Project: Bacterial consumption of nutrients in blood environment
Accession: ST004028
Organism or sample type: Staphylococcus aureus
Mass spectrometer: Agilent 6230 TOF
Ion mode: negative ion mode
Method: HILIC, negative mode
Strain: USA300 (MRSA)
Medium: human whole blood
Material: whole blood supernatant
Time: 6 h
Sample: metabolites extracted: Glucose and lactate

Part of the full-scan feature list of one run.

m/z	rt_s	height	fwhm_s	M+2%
124.006	159	4.8e5	10	-
221.983	159	3.1e5	12	6
249.017	159	1.7e5	4	-
215.031	159	7.7e4	13	37
472.012	159	6.5e4	8	17
231.932	166	6.2e4	80	-
132.868	167	9.2e4	41	-
487.129	167	4.7e4	48	-
412.881	169	6.1e4	23	-
82.972	170	1.6e6	103	-
159.969	170	2.8e5	87	-
234.988	171	4.7e4	153	-
621.228	172	3.7e4	13	-
80.974	173	4.7e6	106	-
523.251	173	4.5e4	12	-
175.980	176	1.1e5	78	-
391.101	176	7.3e4	12	37
453.101	177	4.6e4	12	-
478.290	180	3.8e4	10	-
196.899	182	4.2e4	8	-
225.059	182	3.9e4	13	-
325.183	183	4.1e5	86	-
215.031	183	2.2e5	12	34
339.199	183	1.4e5	86	9
242.050	184	4.7e4	14	-
476.275	184	4.0e4	11	-
982.989	186	2.9e5	112	-
298.154	186	3.8e4	83	-
61.988	187	4.5e6	99	-
195.809	188	7.0e4	51	-
197.806	191	9.0e4	50	-
199.803	193	4.2e4	51	-
155.864	194	8.8e4	82	-
153.867	197	1.3e5	82	-
132.866	197	8.8e4	51	-
523.251	197	5.1e4	15	-
237.958	197	4.5e4	15	-
212.924	200	4.8e4	37	-
377.085	201	3.8e4	17	39
393.099	203	3.7e4	14	-
391.100	204	9.7e4	14	-
418.118	204	4.3e4	15	30
182.030	206	7.8e4	80	-
134.893	211	5.9e5	80	37
495.302	211	1.7e5	80	40
539.137	216	6.9e4	16	38
136.942	218	7.6e4	86	-
735.453	221	4.4e4	58	-
523.322	221	3.8e4	72	-
522.321	224	9.7e4	70	-
161.967	226	9.8e4	109	6
274.923	230	3.7e4	8	-
237.952	231	7.7e4	55	-
192.939	231	4.3e4	91	-
208.937	231	4.1e4	70	-
221.953	234	4.3e4	86	-
214.926	236	8.5e4	20	-
239.944	237	7.1e4	51	-
319.917	238	5.3e4	38	-
292.912	239	1.2e5	28	-
196.931	240	4.9e4	82	-
317.921	241	3.7e4	36	-
294.898	244	6.4e4	41	-
487.304	247	8.2e4	11	39
816.530	247	4.1e4	31	-
539.137	247	3.6e4	16	-
276.906	248	3.9e4	29	-
514.323	248	3.6e4	10	-
214.955	250	5.2e4	58	-
194.934	252	7.9e4	56	-
292.917	253	1.2e5	12	-
146.027	254	4.9e4	22	-
276.911	254	4.0e4	18	-
228.983	256	6.3e4	346	-
194.968	257	5.2e4	50	-
292.925	261	1.0e5	6	-
792.529	263	3.7e4	39	-
826.558	264	8.9e4	32	-
487.304	268	8.0e4	10	38
212.963	271	7.6e5	79	-
144.976	271	5.7e5	76	-
100.967	271	9.6e4	73	-
828.571	271	4.4e4	37	-
233.028	273	4.0e5	118	-
145.976	275	4.0e4	74	-
870.546	277	3.7e4	36	-
92.007	278	2.2e5	102	-
98.971	278	1.5e5	75	-
802.558	278	1.3e5	37	23
210.968	281	1.1e6	75	-
126.986	281	7.3e4	66	-
274.944	284	1.4e5	68	-
211.969	284	9.7e4	72	-
208.952	285	4.0e4	10	-
272.950	287	2.5e5	41	-
234.031	289	4.3e4	91	-
146.968	291	2.9e5	91	-
197.962	291	1.5e5	26	-
93.007	291	8.0e4	103	-
286.951	291	4.6e4	29	-
136.861	292	3.9e4	32	-
270.954	294	5.5e4	33	-
711.218	295	7.8e4	10	11
779.206	295	4.3e4	11	14
701.190	296	9.2e4	10	37
352.922	299	6.5e4	48	82
290.941	301	2.8e5	48	-
368.919	301	4.5e4	25	-
292.935	305	1.7e5	48	-
217.008	305	1.0e5	12	-
132.030	306	1.1e6	11	2
370.914	306	8.7e4	20	-
287.049	306	7.0e4	11	-
195.025	306	4.3e4	10	-
191.019	307	3.8e4	13	-
237.951	308	6.2e4	16	-
136.884	308	5.9e4	12	-
266.078	309	5.3e4	13	-
301.067	309	3.8e4	9	-
288.945	311	1.5e5	39	-
762.473	311	5.0e4	16	20
735.455	311	3.6e4	20	56
146.045	312	8.7e5	8	-
328.116	312	3.4e5	8	36
355.135	312	2.2e5	10	-
406.133	312	1.8e5	7	-
292.139	312	1.2e5	9	-
209.039	312	1.0e5	8	-
260.039	312	9.0e4	6	-
314.100	312	7.7e4	7	-
231.022	312	6.3e4	6	-
341.119	312	5.0e4	6	-
280.103	312	4.9e4	8	-
216.039	312	4.4e4	9	-
573.318	313	1.4e5	45	12
275.087	313	6.2e4	6	-
200.031	313	4.8e4	4	-
392.119	313	4.8e4	7	-
407.143	313	3.7e4	8	-
245.112	313	3.6e4	4	-
251.028	314	2.0e5	3	-
134.864	314	2.0e5	9	-
132.867	314	1.9e5	32	-
208.969	314	9.3e4	10	-
136.862	314	7.0e4	7	-
197.962	315	1.8e5	6	-
813.471	315	7.5e4	8	-
649.512	315	6.1e4	12	11
246.027	315	6.1e4	5	-
148.043	316	2.2e5	5	8
284.018	316	1.4e5	3	-
237.087	316	9.3e4	10	-
118.050	316	7.5e4	5	-
194.049	316	7.0e4	4	-
204.965	316	6.1e4	6	-
222.954	316	5.5e4	6	-
137.033	316	5.0e4	7	-
220.960	316	4.8e4	6	-
142.981	317	6.4e5	6	-
248.959	317	6.2e5	103	-
226.044	317	2.9e5	7	-
266.063	317	1.3e5	4	-
129.975	317	1.1e5	5	-
112.041	317	8.5e4	9	-
699.476	317	8.4e4	32	17
425.239	317	7.7e4	9	-
745.484	317	7.7e4	6	-
130.085	317	6.4e4	6	-
140.985	317	5.0e4	7	-
409.244	317	4.3e4	6	-
545.281	317	4.1e4	9	-
183.040	317	3.8e4	7	-
186.038	317	3.7e4	5	-
180.972	318	6.7e5	7	-
159.076	318	2.4e5	7	-
505.331	318	2.2e5	8	9
459.325	318	1.6e5	14	11
116.070	318	6.2e4	5	-
295.053	318	5.5e4	6	-
581.524	318	4.1e4	6	-
252.045	319	8.9e4	4	-
134.046	319	8.6e4	6	-
184.058	319	7.9e4	4	-
223.044	319	7.0e4	8	-
155.056	319	4.7e4	6	-
119.035	320	1.6e5	13	-
248.039	320	9.5e4	7	-
216.933	322	4.3e4	5	-
588.896	332	1.6e5	94	-
316.946	332	1.4e5	136	-
724.871	332	1.2e5	87	-
928.833	332	6.2e4	83	-
792.858	335	9.9e4	87	6
996.820	335	5.1e4	81	-
1064.807	335	4.2e4	81	-
1132.795	341	3.7e4	78	-
860.845	342	7.7e4	84	-
724.504	380	3.7e4	17	-
723.500	383	8.0e4	16	-
656.883	388	1.4e5	93	-
